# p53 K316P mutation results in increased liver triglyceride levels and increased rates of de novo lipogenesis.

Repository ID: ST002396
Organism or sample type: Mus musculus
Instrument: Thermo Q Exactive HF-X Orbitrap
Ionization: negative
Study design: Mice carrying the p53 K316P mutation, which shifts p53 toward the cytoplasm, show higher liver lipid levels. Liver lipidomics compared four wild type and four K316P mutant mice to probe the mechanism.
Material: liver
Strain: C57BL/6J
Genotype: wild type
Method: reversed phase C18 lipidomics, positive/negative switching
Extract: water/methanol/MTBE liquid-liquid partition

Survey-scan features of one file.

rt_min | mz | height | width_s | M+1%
14.65 | 501.0171 | 1.1e5 | 23 | -
14.65 | 547.0215 | 1.1e5 | 11 | -
14.65 | 367.9072 | 8.9e4 | 19 | -
14.65 | 577.0123 | 8.9e4 | 5 | -
14.65 | 541.0505 | 8.3e4 | 10 | -
14.65 | 404.9979 | 8.0e4 | 42 | -
14.68 | 577.5941 | 2.0e5 | 10 | -
14.68 | 1459.0421 | 1.9e5 | 33 | -
14.68 | 1718.2521 | 1.4e5 | 22 | -
14.68 | 400.9859 | 1.2e5 | 38 | -
14.68 | 365.0042 | 1.2e5 | 69 | -
14.68 | 377.0043 | 1.1e5 | 38 | -
14.68 | 475.0203 | 1.1e5 | 41 | -
14.68 | 499.0208 | 1.1e5 | 27 | -
14.68 | 531.0273 | 1.0e5 | 12 | -
14.68 | 605.0048 | 1.0e5 | 16 | -
14.68 | 337.0099 | 9.8e4 | 24 | -
14.68 | 302.9875 | 8.5e4 | 8 | -
14.68 | 232.9843 | 8.2e4 | 13 | -
14.68 | 354.9819 | 7.4e4 | 11 | -
14.68 | 429.0363 | 6.9e4 | 14 | -
14.70 | 723.4804 | 2.0e5 | 10 | -
14.70 | 391.0013 | 2.0e5 | 51 | -
14.70 | 724.9880 | 1.7e5 | 8 | -
14.70 | 250.9948 | 1.6e5 | 40 | -
14.70 | 754.5355 | 1.5e5 | 5 | -
14.70 | 312.9917 | 1.4e5 | 12 | -
14.70 | 340.9844 | 1.2e5 | 35 | -
14.70 | 421.0108 | 1.2e5 | 75 | -
14.70 | 425.0041 | 1.1e5 | 31 | -
14.70 | 283.0009 | 1.1e5 | 49 | -
14.70 | 264.1587 | 1.0e5 | 12 | -
14.70 | 498.0426 | 1.0e5 | 19 | -
14.70 | 344.9975 | 1.0e5 | 39 | -
14.70 | 539.0345 | 9.3e4 | 11 | -
14.70 | 461.0434 | 9.0e4 | 15 | -
14.70 | 471.0259 | 8.4e4 | 15 | -
14.70 | 431.0330 | 8.2e4 | 19 | -
14.70 | 561.0370 | 8.1e4 | 14 | -
14.72 | 929.7840 | 2.8e5 | 5 | -
14.72 | 1511.0774 | 2.4e5 | 11 | 52
14.72 | 242.9866 | 2.0e5 | 31 | -
14.72 | 331.0219 | 1.3e5 | 26 | -
14.72 | 509.0047 | 9.8e4 | 63 | -
14.72 | 503.0142 | 9.7e4 | 16 | -
14.72 | 559.0392 | 9.3e4 | 29 | -
14.72 | 514.9954 | 9.0e4 | 11 | -
14.72 | 476.9986 | 8.2e4 | 15 | -
14.75 | 1111.9383 | 7.5e5 | 7 | 61
14.75 | 897.6045 | 3.2e5 | 12 | -
14.75 | 768.0459 | 2.2e5 | 5 | -
14.75 | 1051.9173 | 1.9e5 | 5 | -
14.75 | 368.9980 | 1.4e5 | 56 | -
14.75 | 445.0109 | 1.3e5 | 74 | -
14.75 | 861.6048 | 1.2e5 | 26 | -
14.75 | 454.0363 | 1.2e5 | 101 | -
14.75 | 521.0236 | 1.2e5 | 16 | -
14.75 | 511.0400 | 1.1e5 | 11 | -
14.75 | 427.0012 | 1.1e5 | 5 | -
14.75 | 372.9913 | 1.0e5 | 46 | -
14.75 | 478.9952 | 9.7e4 | 33 | -
14.75 | 427.0198 | 9.2e4 | 9 | -
14.75 | 527.0335 | 8.0e4 | 15 | -
14.77 | 1536.0940 | 6.9e5 | 10 | 92
14.77 | 356.9979 | 1.4e5 | 54 | -
14.77 | 364.9854 | 1.2e5 | 22 | -
14.77 | 469.0106 | 1.1e5 | 47 | -
14.77 | 481.0304 | 1.1e5 | 11 | -
14.77 | 329.0040 | 1.0e5 | 11 | -
14.77 | 540.9921 | 8.3e4 | 14 | -
14.79 | 1418.1051 | 3.6e5 | 7 | 96
14.79 | 918.8525 | 3.4e5 | 5 | -
14.79 | 1558.0713 | 1.8e5 | 11 | 101
14.79 | 405.0169 | 1.6e5 | 31 | -
14.79 | 483.0080 | 1.4e5 | 83 | -
14.79 | 280.9848 | 1.2e5 | 16 | -
14.79 | 529.0107 | 1.2e5 | 12 | -
14.79 | 551.0339 | 1.2e5 | 64 | -
14.79 | 549.0176 | 1.1e5 | 53 | -
14.79 | 480.9919 | 1.1e5 | 42 | -
14.79 | 488.9986 | 1.0e5 | 19 | -
14.79 | 648.0471 | 1.0e5 | 9 | -
14.79 | 851.5644 | 1.0e5 | 12 | -
14.79 | 466.9957 | 9.7e4 | 12 | -
14.79 | 353.0041 | 9.5e4 | 50 | -
14.79 | 410.9885 | 9.3e4 | 41 | -
14.79 | 496.1001 | 8.9e4 | 8 | -
14.79 | 539.0142 | 8.3e4 | 11 | -
14.79 | 407.0132 | 8.3e4 | 31 | -
14.81 | 863.5026 | 2.5e5 | 22 | -
14.81 | 248.9607 | 2.3e5 | 15 | -
14.81 | 1717.2494 | 1.9e5 | 30 | -
14.81 | 863.6106 | 1.8e5 | 20 | -
14.81 | 363.0067 | 1.5e5 | 57 | -
14.81 | 308.9978 | 1.2e5 | 102 | -
14.81 | 547.0018 | 1.1e5 | 45 | -
14.81 | 583.0403 | 1.1e5 | 30 | -
14.81 | 489.0171 | 1.1e5 | 19 | -
14.81 | 281.0030 | 1.0e5 | 33 | -
14.81 | 449.0236 | 9.7e4 | 24 | -
14.81 | 317.0035 | 9.1e4 | 14 | -
14.81 | 438.9827 | 7.3e4 | 11 | -
14.84 | 605.6253 | 1.5e5 | 53 | -
14.84 | 344.9790 | 1.0e5 | 7 | -
14.84 | 680.0350 | 9.1e4 | 43 | -
14.84 | 489.0371 | 8.6e4 | 22 | -
14.84 | 527.0529 | 8.4e4 | 16 | -
14.86 | 1012.0432 | 1.9e5 | 9 | -
14.86 | 828.5759 | 1.1e5 | 9 | -
14.86 | 386.9886 | 9.7e4 | 69 | -
14.88 | 267.1441 | 2.0e5 | 90 | -
14.88 | 1217.8337 | 1.3e5 | 24 | -
14.88 | 862.5594 | 1.1e5 | 20 | -
14.88 | 260.9962 | 1.1e5 | 34 | -
14.88 | 1445.9499 | 1.0e5 | 12 | -
14.88 | 832.5122 | 9.9e4 | 11 | -
14.88 | 323.1069 | 9.5e4 | 34 | -
14.90 | 958.8835 | 6.4e5 | 7 | 87
14.90 | 1065.9333 | 6.1e5 | 7 | 81
14.90 | 1392.2189 | 2.1e5 | 7 | -
14.90 | 964.1370 | 1.5e5 | 20 | -
14.90 | 591.6102 | 1.4e5 | 33 | -
14.90 | 515.0336 | 1.3e5 | 41 | -
14.90 | 1421.9497 | 1.1e5 | 15 | -
14.90 | 805.5800 | 1.1e5 | 11 | -
14.90 | 439.0191 | 9.5e4 | 27 | -
14.90 | 467.0332 | 7.8e4 | 19 | -
14.90 | 313.2393 | 6.9e4 | 9 | -
14.92 | 922.8378 | 4.1e5 | 5 | 72
14.92 | 1084.9886 | 2.0e5 | 5 | -
14.92 | 948.8553 | 1.4e5 | 5 | -
14.92 | 477.0366 | 1.2e5 | 12 | -
14.92 | 302.9872 | 1.2e5 | 35 | -
14.92 | 491.0144 | 1.1e5 | 50 | -
14.92 | 318.9999 | 1.1e5 | 46 | -
14.92 | 1499.9879 | 9.1e4 | 10 | -
14.92 | 511.0012 | 9.0e4 | 16 | -
14.95 | 862.6098 | 4.8e5 | 20 | -
14.95 | 397.2271 | 4.4e5 | 164 | -
14.95 | 218.7363 | 2.6e5 | 31 | -
14.95 | 377.0862 | 1.6e5 | 41 | -
14.95 | 279.1638 | 1.3e5 | 32 | -
14.95 | 1818.1953 | 1.3e5 | 16 | -
14.95 | 426.9829 | 1.2e5 | 41 | -
14.95 | 479.0143 | 1.2e5 | 46 | -
14.95 | 527.0146 | 1.1e5 | 37 | -
14.95 | 442.9949 | 1.1e5 | 60 | -
14.95 | 507.0077 | 1.0e5 | 67 | -
14.95 | 431.0137 | 1.0e5 | 24 | -
14.95 | 361.1671 | 7.9e4 | 12 | -
14.97 | 309.1745 | 7.8e5 | 168 | -
14.97 | 297.1533 | 3.6e5 | 187 | -
14.97 | 1539.1067 | 3.6e5 | 8 | 52
14.97 | 1471.9599 | 3.3e5 | 22 | -
14.97 | 415.0016 | 1.5e5 | 93 | -
14.97 | 298.0722 | 1.3e5 | 81 | -
14.99 | 311.1691 | 1.1e6 | 188 | -
14.99 | 249.9784 | 1.5e5 | 26 | -
14.99 | 483.0457 | 1.3e5 | 54 | -
14.99 | 451.0194 | 1.2e5 | 65 | -
14.99 | 513.0170 | 9.4e4 | 12 | -
14.99 | 457.0295 | 8.0e4 | 11 | -
15.01 | 294.1829 | 2.4e5 | 117 | -
15.01 | 1564.1174 | 1.5e5 | 8 | 103
15.01 | 515.0143 | 1.2e5 | 106 | -
15.01 | 513.0365 | 1.1e5 | 20 | -
15.01 | 325.0090 | 1.1e5 | 13 | -
15.01 | 419.0132 | 1.1e5 | 35 | -
15.01 | 354.9818 | 1.1e5 | 46 | -
15.01 | 428.9980 | 1.0e5 | 15 | -
15.01 | 529.0306 | 9.7e4 | 15 | -
15.01 | 342.9815 | 9.5e4 | 19 | -
15.01 | 651.0549 | 9.1e4 | 11 | -
15.01 | 457.0108 | 9.1e4 | 12 | -
15.04 | 323.0133 | 1.5e5 | 38 | -
15.04 | 1765.9494 | 1.2e5 | 43 | -
15.04 | 497.0240 | 1.1e5 | 82 | -
15.04 | 669.0536 | 1.0e5 | 37 | -
15.04 | 431.0329 | 9.3e4 | 16 | -
15.04 | 368.9795 | 9.2e4 | 30 | -
15.04 | 384.9357 | 8.7e4 | 12 | -
15.06 | 863.5168 | 4.5e5 | 8 | 35
15.06 | 376.9856 | 1.3e5 | 98 | -
15.06 | 547.0214 | 1.3e5 | 35 | -
15.06 | 537.0176 | 1.2e5 | 82 | -
15.06 | 1229.8338 | 1.2e5 | 14 | -
15.06 | 276.9912 | 1.2e5 | 22 | -
15.06 | 495.0078 | 9.9e4 | 16 | -
15.06 | 862.5205 | 9.7e4 | 12 | -
15.08 | 946.8826 | 1.7e5 | 8 | -
15.08 | 300.9914 | 1.5e5 | 91 | -
15.08 | 240.9898 | 1.1e5 | 22 | -
15.08 | 313.0093 | 1.1e5 | 16 | -
15.08 | 439.0014 | 9.7e4 | 41 | -
15.08 | 533.0426 | 9.5e4 | 22 | -
15.08 | 1566.9662 | 9.4e4 | 20 | -
15.08 | 294.9818 | 9.1e4 | 14 | -
15.10 | 447.0079 | 1.3e5 | 71 | -
15.10 | 497.0049 | 1.2e5 | 14 | -
15.10 | 555.0078 | 1.2e5 | 35 | -
